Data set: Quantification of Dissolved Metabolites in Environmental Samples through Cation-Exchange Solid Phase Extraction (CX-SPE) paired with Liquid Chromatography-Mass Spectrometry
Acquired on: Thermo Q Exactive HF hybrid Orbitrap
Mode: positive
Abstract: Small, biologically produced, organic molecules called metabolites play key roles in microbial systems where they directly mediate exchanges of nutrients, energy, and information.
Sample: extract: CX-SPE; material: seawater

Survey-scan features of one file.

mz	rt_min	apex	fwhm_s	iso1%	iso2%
102.055	0.07	6.1e5	4	-	-
98.061	0.07	5.6e5	5	-	-
101.035	0.07	5.3e5	4	-	-
116.071	0.07	4.7e5	4	-	-
94.066	0.07	3.7e5	4	-	-
226.053	0.07	3.0e5	4	-	-
82.066	0.07	2.9e5	5	-	-
144.102	0.07	2.2e5	6	-	-
96.045	0.07	2.0e5	6	-	-
128.071	0.07	2.0e5	6	-	-
126.066	0.09	6.8e6	3	-	-
81.045	0.09	4.9e6	3	-	-
60.045	0.09	4.5e6	4	6	-
99.056	0.09	3.3e6	4	-	-
83.061	0.09	3.2e6	5	-	-
112.051	0.09	2.3e6	5	-	-
125.082	0.09	1.8e6	3	-	-
231.116	0.09	1.7e6	4	21	5
96.056	0.09	9.8e5	3	-	-
149.082	0.09	9.4e5	4	-	-
71.061	0.09	8.3e5	5	-	-
100.040	0.09	7.2e5	4	-	-
111.080	0.09	6.3e5	7	-	-
69.045	0.09	5.6e5	4	-	-
111.067	0.09	4.3e5	4	-	-
76.040	0.09	3.6e5	6	-	-
97.040	0.09	2.7e5	5	-	-
139.074	0.09	2.0e5	6	-	-
392.287	0.09	1.9e5	8	22	-
80.050	0.09	1.6e5	167	-	-
84.056	0.10	4.2e7	3	-	-
85.040	0.10	2.5e7	3	-	-
124.087	0.10	2.0e7	3	7	-
123.079	0.10	8.4e6	5	-	-
120.056	0.10	2.8e6	3	-	-
68.050	0.10	1.9e6	3	-	-
66.035	0.10	3.7e5	5	-	-
74.097	0.12	5.1e7	3	5	-
72.081	0.12	3.9e6	6	4	-
115.123	0.12	1.8e6	5	-	-
167.154	0.12	1.0e6	5	-	-
61.040	0.12	3.5e5	11	-	-
73.040	0.12	2.9e5	14	-	-
67.042	0.12	2.2e5	4	-	-
270.148	0.14	1.8e6	79	11	-
382.130	0.14	1.1e6	7	-	-
338.342	0.14	9.9e5	10	-	-
60.058	0.14	3.4e5	78	8	-
153.090	0.14	3.2e5	8	-	-
223.097	0.14	2.5e5	13	18	-
149.023	0.15	1.1e6	40	11	-
177.055	0.15	3.4e5	18	11	-
441.271	0.17	3.0e5	77	-	-
396.395	0.17	1.6e5	7	32	-
309.041	0.18	3.6e6	81	-	-
257.153	0.18	2.7e5	80	10	-
194.085	0.18	2.7e5	88	-	-
354.099	0.22	7.7e5	80	7	-
125.082	0.30	3.2e5	4	-	-
128.954	0.32	3.2e5	72	-	-
212.033	0.32	1.6e5	79	-	-
117.114	0.33	1.8e5	73	-	-
62.982	0.35	1.9e5	37	-	-
272.970	0.35	1.8e5	92	-	-
296.046	0.41	1.4e6	83	-	-
130.159	0.41	2.5e5	554	-	-
269.035	0.41	1.8e5	81	-	-
310.045	0.41	1.5e5	80	-	-
341.104	0.43	1.8e5	81	-	-
87.056	0.57	3.5e5	51	-	-
367.094	0.59	8.2e6	82	-	-
95.019	0.64	1.6e5	19	-	-
214.099	0.72	2.2e5	77	-	-
411.989	0.92	1.7e5	78	-	-
62.982	0.95	1.4e5	53	-	-
91.030	1.05	2.9e5	229	-	-
60.045	1.11	3.2e5	14	-	-
87.056	1.11	2.7e5	240	-	-
368.099	1.14	5.1e5	80	-	-
340.083	1.14	1.6e5	80	-	-
445.165	1.27	4.5e5	71	-	-
336.196	1.38	6.7e5	8	23	-
721.507	1.38	3.1e5	8	48	13
328.100	1.44	3.0e6	8	18	4
386.153	1.44	2.9e5	7	22	-
247.133	1.44	1.8e5	6	-	-
283.133	1.48	6.2e5	8	18	-
265.122	1.48	5.5e5	8	18	-
341.186	1.48	2.3e5	7	24	-
280.133	1.50	2.1e6	6	19	2
328.191	1.50	6.1e5	7	23	-
237.127	1.50	5.7e5	7	19	-
473.265	1.50	5.3e5	12	29	-
460.270	1.50	2.7e5	13	32	-
432.238	1.50	2.0e5	15	27	-
415.211	1.50	2.0e5	17	30	-
300.159	1.53	1.9e5	7	21	-
237.091	1.55	6.9e5	7	17	-
255.102	1.55	4.8e5	7	19	-
300.069	1.58	2.2e7	7	17	4
358.122	1.58	1.4e6	7	22	5
269.154	1.58	3.5e5	13	15	-
322.051	1.58	2.1e5	7	16	-
314.211	1.58	1.6e5	12	24	-
239.110	1.59	1.4e5	10	-	-
101.060	1.61	1.6e5	12	-	-
191.128	1.61	1.5e5	10	-	-
140.011	1.62	3.0e5	7	-	-
127.016	1.62	1.5e5	8	-	-
183.078	1.64	2.7e6	8	6	-
98.985	1.64	1.3e6	8	-	-
155.047	1.64	3.8e5	6	-	-
228.196	1.64	2.2e5	45	15	-
163.075	1.64	1.6e5	11	-	-
199.181	1.65	1.1e6	11	11	-
207.159	1.67	3.4e5	7	-	-
217.107	1.67	2.5e5	8	-	-
264.069	1.68	4.7e5	7	14	-
180.159	1.70	2.7e6	8	9	-
144.138	1.70	5.2e5	9	9	-
251.185	1.70	3.4e5	10	12	-
205.122	1.70	1.8e5	10	-	-
163.133	1.72	1.6e7	8	8	-
107.071	1.72	2.3e6	8	4	-
89.060	1.72	1.0e6	8	5	-
208.191	1.72	3.7e5	8	-	-
130.086	1.72	3.6e5	8	-	-
142.123	1.72	3.2e5	14	-	-
185.115	1.72	2.4e5	7	-	-
191.107	1.72	2.3e5	10	-	-
101.097	1.72	1.9e5	8	-	-
230.175	1.72	1.6e5	8	-	-
83.086	1.72	1.5e5	8	-	-
222.149	1.75	1.9e5	11	-	-
244.191	1.76	3.0e5	15	11	-
130.123	1.76	2.5e5	7	-	-
171.149	1.78	6.1e6	8	10	-
73.065	1.78	6.3e5	7	-	-
149.117	1.78	6.1e5	7	-	-
226.180	1.78	4.7e5	9	15	-
194.118	1.78	4.2e5	26	-	-
229.203	1.78	3.3e5	8	-	-
198.185	1.78	2.2e5	11	-	-
204.138	1.78	1.7e5	14	-	-
153.091	1.78	1.6e5	15	-	-
196.170	1.79	6.5e6	10	13	1
254.223	1.79	4.4e5	9	16	-
150.092	1.79	1.5e5	11	-	-
183.102	1.79	1.5e5	9	-	-
194.154	1.81	6.8e5	10	13	-
179.064	1.81	3.7e5	9	-	-
432.281	1.81	3.2e5	11	21	-
178.123	1.81	1.6e5	187	-	-
200.165	1.81	1.6e5	19	-	-
116.107	1.81	1.4e5	11	-	-
184.170	1.83	1.6e7	11	12	1
182.154	1.83	6.4e5	12	13	-
388.254	1.83	5.8e5	11	-	-
187.075	1.83	3.0e5	9	14	-
215.053	1.83	2.4e5	11	-	-
176.107	1.83	2.0e5	12	-	-
163.112	1.83	1.8e5	11	-	-
193.144	1.84	3.8e5	7	-	-
238.201	1.84	2.4e5	6	-	-
161.060	1.84	2.1e5	9	-	-
136.076	1.84	1.4e5	8	-	-
139.075	1.87	1.6e6	7	9	-
135.102	1.87	1.0e6	6	7	3
135.081	1.87	2.7e5	9	-	-
208.133	1.87	2.7e5	20	-	-
149.096	1.89	4.2e5	10	11	-
302.196	1.89	2.3e5	9	-	-
165.113	1.89	2.1e5	8	-	-
198.149	1.89	2.0e5	26	-	-
206.118	1.89	1.7e5	16	-	-
212.164	1.89	1.6e5	17	-	-
344.228	1.90	9.7e5	9	14	-
173.060	1.92	2.4e6	8	11	-
180.138	1.92	3.9e5	12	11	20
188.107	1.92	2.4e5	12	-	-
162.091	1.92	2.3e5	11	-	-
168.138	1.92	2.0e5	19	-	-
166.086	1.95	9.0e5	8	8	-
125.060	1.95	2.6e5	7	-	-
348.134	1.95	2.0e5	6	-	-
300.202	1.97	1.1e6	7	13	4
283.175	1.97	6.0e5	7	12	24
184.133	1.98	3.8e5	13	-	-
143.107	1.98	3.1e5	6	-	-
428.276	2.00	4.0e5	21	24	-
304.133	2.00	2.3e5	5	-	-
210.149	2.00	2.1e5	14	-	-
148.076	2.00	1.9e5	8	-	-
286.012	2.00	1.8e5	8	-	-
317.128	2.01	2.4e6	7	13	4
244.986	2.01	4.7e5	7	11	-
218.048	2.01	3.8e5	5	-	-
166.123	2.01	3.6e5	11	10	-
235.075	2.01	3.0e5	4	-	-
435.089	2.01	2.3e5	5	-	-
